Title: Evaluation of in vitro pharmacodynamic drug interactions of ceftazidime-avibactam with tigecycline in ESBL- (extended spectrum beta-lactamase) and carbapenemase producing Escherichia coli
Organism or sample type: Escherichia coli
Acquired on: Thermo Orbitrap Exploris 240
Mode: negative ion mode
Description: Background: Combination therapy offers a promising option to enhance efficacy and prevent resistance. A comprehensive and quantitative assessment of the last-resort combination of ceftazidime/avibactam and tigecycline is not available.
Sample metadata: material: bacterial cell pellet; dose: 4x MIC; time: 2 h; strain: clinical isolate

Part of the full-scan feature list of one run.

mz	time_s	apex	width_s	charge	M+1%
141.0396	536	1.8e6	7	-	-
305.0129	536	1.4e6	15	-	-
305.0953	536	6.3e5	12	-	-
554.0395	536	4.9e5	11	-	-
809.0214	536	3.8e5	11	2	93
469.1675	536	3.4e5	12	-	-
463.0124	536	2.2e5	6	-	-
469.0508	537	7.4e5	4	-	-
790.0331	537	5.1e5	10	-	-
528.9847	537	3.2e5	15	-	-
305.0139	537	1.2e6	6	-	-
141.0250	537	4.3e5	17	-	-
345.0159	537	2.5e5	21	-	-
502.0629	539	9.3e5	6	-	-
338.0569	539	9.2e5	8	-	-
304.9517	539	4.2e5	11	-	-
76.2565	539	3.7e5	6	-	-
748.0711	539	3.4e5	7	-	-
580.0586	539	3.4e5	6	-	-
222.9749	539	2.2e5	8	-	-
784.0281	539	2.2e5	10	-	-
375.0155	539	2.1e5	7	-	-
174.0507	539	2.2e6	7	-	-
140.9945	539	1.5e6	12	-	-
420.0602	539	1.2e6	6	-	-
170.0436	539	1.1e6	7	-	-
88.0404	539	7.8e5	11	-	-
416.0533	539	7.1e5	6	-	-
498.0558	539	6.1e5	6	-	-
666.0680	539	4.9e5	5	-	-
143.0235	539	2.4e5	6	-	-
141.0614	539	2.2e5	4	-	-
141.0405	540	1.2e6	3	-	-
584.0656	540	7.4e5	7	-	-
334.0497	540	5.6e5	5	-	-
141.0234	540	5.1e5	14	-	-
252.0466	540	4.1e5	3	-	-
650.0119	540	2.1e5	4	-	-
568.0096	540	1.4e5	7	-	-
61.0181	540	2.1e6	26	-	-
